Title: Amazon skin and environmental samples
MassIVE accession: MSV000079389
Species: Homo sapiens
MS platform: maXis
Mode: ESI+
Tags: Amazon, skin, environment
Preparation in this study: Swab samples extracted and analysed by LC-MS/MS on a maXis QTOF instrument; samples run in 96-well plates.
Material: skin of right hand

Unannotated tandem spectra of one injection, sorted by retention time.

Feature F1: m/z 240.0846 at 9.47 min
87.0443/23.4%|112.0778/21.4%|113.1347/12.8%|156.1348/19.3%|158.0804/33.4%|159.0849/18.6%|172.0982/100.0%|173.0991/31.7%|194.0992/10.0%|213.1435/20.3%|220.9959/19.0%|223.0963/15.5%|225.1469/20.3%|238.1198/12.8%|240.0868/66.9%

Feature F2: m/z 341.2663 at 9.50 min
158.2035/1.7%|162.1031/5.0%|166.1244/5.2%|186.1149/5.8%|190.0930/2.8%|252.1123/5.9%|254.0954/3.8%|266.0987/4.6%|271.1818/6.1%|272.7227/5.2%|273.1694/3.8%|281.1389/6.6%|284.1972/3.4%|289.1419/4.4%|300.1295/3.8%|301.1533/6.9%|302.1408/3.3%|303.2961/9.8%|325.1850/4.7%|325.2101/5.2%|338.0619/1.4%|339.1812/4.9%|339.2449/11.3%|339.2882/6.9%|339.3388/4.1%|341.2654/100.0%

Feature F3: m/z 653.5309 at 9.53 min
115.0800/2.5%|125.1305/2.4%|173.1551/2.2%|203.1799/2.2%|213.1879/4.5%|224.0983/2.2%|233.1822/2.0%|255.2345/1.9%|270.2596/2.3%|280.2597/1.9%|310.0993/2.5%|311.2241/2.0%|316.7866/2.0%|322.3102/3.2%|331.2250/1.9%|347.2806/2.6%|368.3145/2.0%|369.8767/2.4%|381.3001/2.3%|397.2914/3.6%|399.2910/2.4%|425.3333/1.9%|513.3795/2.4%|544.4020/2.3%|584.4335/2.2%|589.3894/1.9%|598.4495/1.9%|649.5451/4.1%|650.3916/3.7%|650.4917/2.3%|650.5395/12.1%|650.9127/2.8%|651.4036/4.1%|651.5339/12.0%|651.9905/1.9%|653.5323/100.0%

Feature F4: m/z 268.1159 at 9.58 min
86.0619/3.3%|87.0470/7.2%|87.0999/2.3%|101.0608/14.2%|102.0607/3.0%|112.0758/2.7%|120.9825/2.8%|153.0945/2.5%|172.0969/28.3%|173.0980/2.6%|183.1034/2.5%|186.1125/46.9%|187.1194/5.4%|188.0867/3.6%|189.0148/3.2%|194.0798/3.4%|194.1161/2.5%|198.0972/2.6%|199.0834/2.9%|206.0836/2.3%|208.0886/4.7%|209.0986/6.7%|215.1308/3.2%|225.1293/2.3%|226.1566/2.4%|249.1497/2.7%|252.1884/4.1%|266.1509/2.8%|268.1177/100.0%

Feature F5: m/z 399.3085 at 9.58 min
85.0654/3.9%|117.0742/4.7%|136.0861/4.3%|137.1340/3.1%|164.0098/2.5%|167.0766/7.2%|172.0957/11.4%|188.1058/3.0%|190.0905/5.4%|201.0236/4.5%|203.1149/4.3%|205.0859/2.9%|207.1896/2.3%|216.9161/3.4%|226.9406/2.9%|254.0968/5.9%|255.0791/5.2%|255.1077/4.3%|263.0175/3.7%|263.3206/1.5%|331.1457/2.6%|334.2097/4.2%|351.2712/3.8%|352.0318/2.9%|352.0877/4.2%|356.9351/3.2%|371.1589/3.2%|374.2024/2.2%|379.3115/7.9%|383.3489/2.5%|396.9232/1.3%|397.1570/1.3%|397.2952/4.9%|397.3300/2.4%|399.3089/100.0%

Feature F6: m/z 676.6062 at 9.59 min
99.1216/4.8%|219.2148/4.8%|220.0781/4.8%|281.2483/13.0%|283.2642/100.0%|284.2651/16.7%|307.2586/4.4%|495.2988/4.8%|535.3718/4.1%|659.5809/4.8%|673.3906/4.3%|673.5350/8.8%|674.4586/7.1%|674.5857/6.5%|674.9564/6.2%|676.6086/52.7%

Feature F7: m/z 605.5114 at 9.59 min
91.0549/4.6%|180.1375/4.3%|181.1930/4.4%|186.1260/4.9%|213.1854/6.1%|227.1996/4.3%|241.2195/5.3%|242.8463/4.7%|250.1373/4.4%|255.2323/17.3%|256.2378/9.3%|269.2475/6.7%|298.2740/7.6%|309.2913/6.2%|310.3131/4.6%|326.3001/5.1%|327.3256/4.8%|355.3406/4.7%|375.0104/4.8%|463.2315/4.4%|505.4647/5.2%|559.5446/6.1%|560.1044/4.5%|572.5279/4.5%|573.8797/4.8%|588.5339/6.7%|589.7712/5.4%|592.6329/4.7%|596.8898/4.5%|602.4069/5.8%|602.4894/6.6%|603.4383/14.1%|603.4932/7.5%|603.8947/4.3%|603.9365/4.6%|605.5112/100.0%

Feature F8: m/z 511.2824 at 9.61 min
86.0566/9.7%|105.0362/8.2%|109.1341/7.9%|142.9389/100.0%|144.9371/21.9%|162.9954/8.8%|190.1069/10.5%|207.1036/9.0%|222.0881/7.6%|231.0633/7.4%|240.0875/7.3%|241.1391/7.7%|252.2704/8.0%|255.1107/11.6%|264.2633/7.7%|268.1134/7.1%|269.1757/7.9%|270.2563/7.9%|279.1261/7.6%|279.1958/13.0%|280.1234/9.0%|281.8796/10.0%|282.1376/8.7%|289.1895/9.7%|293.1381/7.6%|297.2814/7.4%|329.1768/8.7%|343.1511/9.9%|351.2264/9.0%|384.3381/10.4%|433.3289/9.0%|492.4797/7.3%|494.4494/9.3%|508.5729/7.4%|509.4202/34.5%|511.2826/21.9%

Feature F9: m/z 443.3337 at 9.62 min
107.0897/6.7%|163.1438/6.1%|173.0941/4.7%|212.1117/4.7%|220.1429/4.8%|233.1610/1.9%|262.1186/2.5%|275.1612/5.0%|291.1672/6.7%|302.2137/5.9%|308.9906/2.9%|359.1921/3.5%|360.1837/3.9%|369.2003/5.9%|376.8219/5.1%|377.2272/2.5%|426.1826/4.9%|427.2298/2.1%|441.1892/6.4%|441.2375/3.9%|441.3153/3.5%|441.3764/6.4%|443.3326/100.0%

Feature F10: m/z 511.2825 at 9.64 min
142.9383/100.0%|143.9399/12.6%|144.9338/10.0%|161.0999/8.9%|186.1096/8.0%|208.0890/7.3%|219.0558/11.3%|226.9495/7.5%|232.0634/9.1%|255.1297/12.6%|263.1205/10.9%|264.2646/19.1%|265.1398/8.6%|265.2746/8.6%|267.1570/16.8%|268.1096/9.5%|272.2569/11.3%|273.1893/6.9%|282.2836/12.2%|290.8009/14.9%|307.0018/7.1%|329.1767/10.4%|349.1764/7.5%|430.2018/7.8%|432.9731/8.4%|469.3695/8.6%|470.3719/10.2%|472.4029/6.9%|487.3489/9.5%|489.8009/7.6%|492.5547/7.8%|495.3853/7.5%|509.2618/10.2%|509.4151/7.6%|509.4283/22.2%|511.2817/31.9%

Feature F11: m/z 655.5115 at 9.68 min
124.0587/5.5%|125.9748/5.1%|133.0855/4.4%|138.1018/5.3%|207.0979/4.9%|212.1464/4.3%|262.1443/4.7%|281.2625/5.2%|293.2197/4.9%|309.2775/4.4%|323.2593/5.1%|368.3833/5.5%|375.2482/4.9%|381.7312/5.5%|402.2761/4.5%|426.2236/6.2%|505.4153/4.7%|513.3796/5.5%|515.3816/6.0%|528.0231/4.9%|554.4395/5.4%|587.4490/5.8%|588.3475/4.5%|624.3939/6.4%|644.4682/5.1%|649.6568/4.4%|651.9709/4.5%|652.4502/7.1%|652.5305/11.6%|652.6215/5.0%|652.9371/13.4%|653.0004/6.1%|653.4472/5.2%|653.5332/85.5%|653.9355/7.2%|655.5125/100.0%

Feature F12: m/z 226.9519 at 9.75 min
90.9781/100.0%|91.0492/8.0%|107.0836/23.6%|114.9585/25.3%|116.9666/21.3%|117.9815/27.6%|127.9775/31.0%|129.9688/28.7%|141.0919/35.1%|145.9613/32.2%|158.9662/50.0%|160.0041/10.3%|161.9742/28.1%|166.0990/35.1%|175.0981/32.2%|185.0832/24.7%|185.1183/35.6%|208.1722/24.7%|209.1859/23.6%|214.9995/21.8%|225.0905/21.3%

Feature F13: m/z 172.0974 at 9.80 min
87.0497/28.2%|87.1035/5.9%|88.0505/35.0%|114.0819/30.0%|116.0823/25.5%|157.0678/24.5%|157.0853/24.5%|172.1003/100.0%

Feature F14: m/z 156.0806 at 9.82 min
139.0895/10.3%|156.0822/100.0%

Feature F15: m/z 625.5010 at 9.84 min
90.9790/2.7%|151.0034/2.3%|161.1403/2.4%|167.0688/2.3%|184.8924/2.5%|203.0638/2.3%|203.1176/3.0%|216.9269/3.3%|227.1951/2.3%|264.2665/2.4%|287.1915/2.6%|295.2727/3.3%|327.2822/2.4%|340.3523/2.6%|369.1965/2.3%|399.3084/3.1%|400.3008/2.4%|407.3319/2.5%|424.3746/2.6%|443.3340/2.7%|453.2982/2.3%|515.3816/3.4%|543.2107/2.9%|558.4788/2.5%|599.7244/4.4%|617.9081/2.3%|619.4212/2.3%|620.4012/2.4%|621.9244/2.9%|622.4611/3.7%|622.4703/2.8%|623.3793/4.7%|623.5115/13.1%|623.9088/3.1%|623.9853/3.6%|625.5004/100.0%

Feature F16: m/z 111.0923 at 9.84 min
98.0064/8.2%|101.8677/0.8%|111.0934/100.0%

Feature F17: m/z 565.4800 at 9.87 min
133.0878/5.6%|158.9644/7.3%|160.9864/6.3%|186.0961/7.2%|215.0840/6.2%|216.9306/6.7%|218.0829/5.6%|226.9505/6.0%|227.2039/6.2%|228.2025/9.0%|245.1473/5.6%|280.2598/7.4%|289.1692/7.3%|298.9771/5.9%|302.2206/6.5%|304.1625/7.9%|313.2194/6.2%|329.2489/6.6%|333.2108/6.6%|337.1051/6.2%|360.1497/6.6%|362.9221/12.9%|373.2414/5.9%|377.2890/6.1%|430.3214/7.2%|430.9328/8.6%|432.8448/7.3%|441.1232/7.6%|479.4724/6.2%|484.2991/5.5%|519.4968/5.6%|562.3884/6.8%|562.4543/7.5%|563.8508/10.1%|563.8886/6.0%|565.4792/100.0%

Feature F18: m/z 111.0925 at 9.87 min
110.0711/24.2%|111.0427/6.0%|111.0697/17.4%|111.0937/100.0%

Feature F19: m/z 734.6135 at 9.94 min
99.1175/5.2%|113.1347/5.2%|116.1166/5.3%|127.1467/5.6%|177.1136/8.4%|191.1802/5.6%|226.9536/14.8%|253.2164/100.0%|254.2178/15.6%|267.2345/6.7%|283.2627/12.1%|289.1690/5.8%|297.2770/5.1%|311.2976/5.9%|413.2917/5.4%|434.9151/5.6%|439.2335/5.1%|442.3305/5.5%|496.3164/5.2%|532.6835/8.3%|567.3303/5.1%|593.5424/5.4%|659.0646/7.2%|665.4187/5.4%|666.8554/5.4%|680.5399/5.7%|698.4186/5.5%|698.4922/5.4%|702.8653/5.5%|728.4349/6.5%|729.8522/7.3%|730.5344/6.6%|731.5632/6.4%|732.2603/6.3%|732.4432/7.7%|734.6135/56.7%

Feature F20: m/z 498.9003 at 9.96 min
161.0139/49.2%|163.0739/52.4%|172.0961/41.9%|195.0587/45.2%|209.1051/33.9%|216.1025/51.6%|226.9508/52.4%|227.0840/38.7%|252.1343/38.7%|254.1080/53.2%|263.0815/36.3%|267.1503/40.3%|268.1065/100.0%|272.1713/56.4%|275.1245/37.1%|280.8922/53.2%|295.1937/36.3%|324.1209/33.1%|342.8082/33.9%|347.1617/33.9%|355.2875/44.4%|365.9068/41.9%|395.1975/39.5%|403.9400/35.5%|422.4881/35.5%|429.3151/41.1%|446.1726/34.7%|447.2483/37.9%|451.8554/49.2%|454.8651/41.1%|458.2762/39.5%|459.3110/39.5%|475.2325/36.3%|481.8035/40.3%|495.7714/50.8%|496.2363/54.8%

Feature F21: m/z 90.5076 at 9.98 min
75.0140/11.0%|78.9996/20.8%|79.0180/100.0%|79.9980/12.7%|82.0217/13.5%|83.0331/10.4%|83.9962/19.2%|85.9937/12.2%|87.0051/15.7%|88.0039/92.0%|88.0233/82.2%|89.0034/36.9%

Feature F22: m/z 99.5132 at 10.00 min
77.9990/12.4%|78.9995/10.2%|79.0212/12.1%|79.9986/14.2%|83.9953/20.4%|87.0044/75.2%|88.0051/71.2%|88.0228/61.0%|89.0017/54.6%|90.0090/10.6%|91.0083/10.7%|91.0281/10.7%|94.0034/15.6%|96.0096/20.1%|97.0104/100.0%|97.0268/19.3%|98.0073/23.3%

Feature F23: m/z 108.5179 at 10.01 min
76.9985/10.6%|78.0031/29.9%|81.9965/16.8%|86.0071/12.3%|86.0269/17.1%|87.0049/100.0%|89.0085/19.8%|90.9523/10.8%|94.0092/17.1%|95.0133/20.8%|96.0109/13.3%|97.0128/6.5%|98.0142/83.7%|98.9610/10.6%|99.0164/20.1%|99.9285/17.3%|100.8727/9.3%|107.0113/13.8%
